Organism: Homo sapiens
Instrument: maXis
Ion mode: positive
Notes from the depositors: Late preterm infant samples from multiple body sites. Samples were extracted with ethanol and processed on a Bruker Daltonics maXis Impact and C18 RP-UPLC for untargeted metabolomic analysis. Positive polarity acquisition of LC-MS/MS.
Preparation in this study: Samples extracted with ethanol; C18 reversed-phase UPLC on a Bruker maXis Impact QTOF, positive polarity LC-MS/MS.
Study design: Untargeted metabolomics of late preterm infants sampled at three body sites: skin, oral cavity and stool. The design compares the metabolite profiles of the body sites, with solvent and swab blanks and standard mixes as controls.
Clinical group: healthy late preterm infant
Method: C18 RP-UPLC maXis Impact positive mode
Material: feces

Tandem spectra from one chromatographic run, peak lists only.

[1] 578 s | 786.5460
117.092 | 3.43
157.107 | 1.35
157.122 | 1.45
175.134 | 2.41
186.124 | 1.62
233.176 | 1.55
389.253 | 3.08
447.295 | 4.03
505.339 | 2.41
563.379 | 2.99
621.420 | 2.68
679.463 | 2.26
737.508 | 2.22
786.547 | 100.00

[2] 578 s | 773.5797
115.076 | 52.10
117.092 | 95.85
157.104 | 28.74
175.134 | 67.68
233.176 | 34.45
331.212 | 31.79
389.253 | 61.47
447.296 | 100.00
505.339 | 77.39
506.345 | 27.27
563.382 | 67.48
621.423 | 57.96
679.464 | 52.88
737.510 | 36.23

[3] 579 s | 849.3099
147.050 | 5.05
299.065 | 2.45
300.064 | 2.69
337.104 | 5.61
365.138 | 3.09
849.311 | 100.00

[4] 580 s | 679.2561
337.107 | 43.48
338.109 | 8.56
339.110 | 1.55
365.139 | 100.00
366.142 | 21.00
367.147 | 2.83

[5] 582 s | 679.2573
337.106 | 48.32
338.110 | 10.16
339.112 | 1.38
365.043 | 1.07
365.138 | 100.00
366.141 | 22.75
367.142 | 3.31

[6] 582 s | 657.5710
95.087 | 2.78
109.101 | 2.91
149.133 | 2.47
247.244 | 3.45
265.253 | 6.99
300.292 | 2.55
337.108 | 5.84
339.292 | 100.00
340.294 | 20.69
341.300 | 3.26
357.300 | 2.68
603.540 | 41.75
604.543 | 21.00
605.546 | 4.40

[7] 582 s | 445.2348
179.069 | 7.54
195.043 | 3.63
259.033 | 5.01
315.090 | 4.42
389.172 | 13.34
443.338 | 100.00
445.241 | 19.59

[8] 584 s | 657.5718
109.102 | 4.55
121.104 | 2.78
135.119 | 4.16
247.241 | 4.61
265.253 | 10.99
337.108 | 6.43
338.109 | 6.35
339.113 | 4.37
339.292 | 100.00
340.293 | 27.54
341.301 | 5.12
357.302 | 5.96
603.538 | 47.02
604.541 | 16.08

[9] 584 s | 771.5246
115.076 | 7.08
117.092 | 6.44
175.132 | 5.58
387.237 | 2.86
389.254 | 4.34
417.258 | 2.60
445.282 | 3.49
447.297 | 5.34
505.331 | 4.53
563.379 | 3.38
621.422 | 4.80
679.462 | 4.09
737.503 | 2.66
771.525 | 100.00

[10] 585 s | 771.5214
87.044 | 3.28
115.076 | 2.39
117.093 | 2.90
157.124 | 2.63
175.134 | 3.14
331.209 | 2.80
337.107 | 2.39
389.251 | 3.30
563.384 | 2.82
621.415 | 2.63
737.501 | 1.96
748.516 | 2.45
749.025 | 2.11
771.521 | 100.00

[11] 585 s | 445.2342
179.068 | 8.34
259.035 | 6.99
315.094 | 8.63
333.108 | 5.21
389.173 | 6.60
443.338 | 100.00
445.237 | 26.12

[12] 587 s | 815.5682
117.092 | 2.89
157.105 | 2.18
186.126 | 2.20
331.207 | 2.32
337.105 | 2.22
389.255 | 3.01
447.297 | 3.85
505.340 | 3.25
563.385 | 3.93
621.419 | 4.53
679.470 | 2.85
737.514 | 3.01
795.551 | 2.22
815.568 | 100.00

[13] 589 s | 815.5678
117.092 | 5.14
157.105 | 3.36
175.134 | 3.04
186.126 | 2.67
215.148 | 2.31
233.174 | 2.31
389.253 | 2.36
447.296 | 4.80
505.337 | 4.03
563.378 | 5.41
621.424 | 3.53
679.465 | 3.09
737.509 | 2.73
815.568 | 100.00

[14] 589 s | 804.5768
115.077 | 40.04
117.092 | 100.00
157.123 | 39.48
175.133 | 62.65
186.125 | 39.53
233.176 | 43.43
331.211 | 33.45
389.252 | 82.23
447.294 | 82.03
505.338 | 60.84
563.381 | 59.52
621.423 | 50.34
679.463 | 41.72
737.510 | 49.00

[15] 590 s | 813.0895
115.076 | 36.60
117.092 | 78.03
157.124 | 40.65
175.134 | 75.59
186.125 | 67.72
233.175 | 37.26
389.252 | 92.09
447.295 | 100.00
505.339 | 78.42
563.380 | 96.53
621.421 | 80.96
679.466 | 68.51
737.512 | 53.66
795.552 | 41.14

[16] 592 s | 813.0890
99.082 | 44.56
115.076 | 47.41
117.092 | 97.61
157.105 | 68.41
175.134 | 96.24
186.124 | 53.52
233.177 | 60.01
389.255 | 71.39
447.296 | 100.00
505.342 | 72.07
563.378 | 85.69
621.421 | 79.74
679.465 | 91.06
737.506 | 69.78

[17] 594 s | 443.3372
179.070 | 4.71
259.035 | 4.47
315.100 | 5.03
389.172 | 11.42
443.337 | 100.00

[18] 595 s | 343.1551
105.035 | 100.00
106.038 | 14.01
163.076 | 93.26
164.079 | 10.54
262.897 | 3.75
341.268 | 4.99

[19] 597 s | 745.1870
99.081 | 4.57
117.092 | 6.22
175.134 | 9.11
206.139 | 5.60
337.108 | 7.35
409.268 | 6.95
438.292 | 8.56
447.289 | 5.27
467.314 | 8.09
525.357 | 4.94
554.377 | 5.96
621.441 | 4.83
737.502 | 5.09
745.186 | 100.00

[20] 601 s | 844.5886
117.092 | 3.26
157.112 | 2.24
175.134 | 3.53
186.126 | 2.65
233.179 | 2.34
389.256 | 4.09
447.299 | 4.57
505.337 | 5.28
563.383 | 3.68
621.422 | 4.04
679.463 | 4.03
737.509 | 3.94
795.552 | 2.87
844.589 | 100.00

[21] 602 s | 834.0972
115.076 | 49.29
117.092 | 100.00
157.123 | 45.17
175.134 | 97.80
186.125 | 37.99
233.177 | 42.31
389.253 | 52.39
447.297 | 91.16
505.337 | 64.01
563.380 | 64.40
621.422 | 69.04
679.466 | 58.64
737.509 | 41.67
795.552 | 34.62

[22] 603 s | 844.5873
115.077 | 2.38
117.092 | 3.73
157.106 | 2.84
175.133 | 3.12
186.126 | 2.84
389.255 | 3.71
447.296 | 3.57
505.336 | 5.30
563.380 | 3.20
621.423 | 3.49
679.467 | 4.01
737.509 | 3.38
795.542 | 2.34
844.588 | 100.00

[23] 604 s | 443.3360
179.071 | 9.28
315.102 | 5.97
333.108 | 4.00
389.175 | 4.44
443.335 | 100.00

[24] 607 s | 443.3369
179.069 | 5.97
213.029 | 3.30
315.100 | 4.67
333.114 | 3.41
389.167 | 9.89
441.318 | 4.63
443.338 | 100.00

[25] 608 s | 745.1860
117.091 | 6.76
175.134 | 5.53
186.121 | 5.28
380.253 | 7.58
409.273 | 6.84
438.289 | 6.39
438.791 | 5.62
447.298 | 5.55
467.314 | 5.70
467.815 | 5.00
496.335 | 7.34
525.349 | 5.25
563.383 | 5.25
745.186 | 100.00

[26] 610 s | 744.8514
117.091 | 8.66
175.133 | 6.58
389.252 | 8.76
409.269 | 8.05
438.291 | 10.16
467.314 | 11.91
467.819 | 7.94
496.333 | 10.26
525.349 | 10.37
554.377 | 7.44
563.384 | 8.98
621.424 | 8.15
737.501 | 7.48
744.850 | 100.00

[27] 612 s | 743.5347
99.080 | 70.65
175.135 | 83.69
186.124 | 98.93
313.200 | 70.65
351.226 | 59.42
389.248 | 70.31
409.269 | 97.80
438.288 | 87.70
447.298 | 65.23
467.808 | 58.35
496.331 | 59.42
505.339 | 69.58
621.426 | 98.19
679.472 | 100.00

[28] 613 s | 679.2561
243.097 | 1.04
288.882 | 1.05
337.105 | 45.51
338.112 | 9.63
339.109 | 1.09
365.068 | 1.53
365.137 | 100.00
366.141 | 22.17
367.145 | 3.96
677.474 | 1.03

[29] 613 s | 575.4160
87.046 | 10.69
99.082 | 9.95
108.088 | 25.76
115.077 | 12.85
117.092 | 17.92
137.107 | 10.24
157.124 | 23.72
175.135 | 10.24
337.108 | 11.49
389.251 | 10.41
447.297 | 14.62
505.342 | 15.87
573.174 | 11.09
575.416 | 100.00

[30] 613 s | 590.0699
155.081 | 3.38
174.074 | 5.99
175.070 | 3.06
203.092 | 3.23
232.114 | 4.92
233.111 | 3.57
264.263 | 3.08
307.110 | 3.68
447.295 | 4.38
496.327 | 3.10
505.330 | 3.49
539.271 | 2.95
563.381 | 2.93
590.070 | 100.00
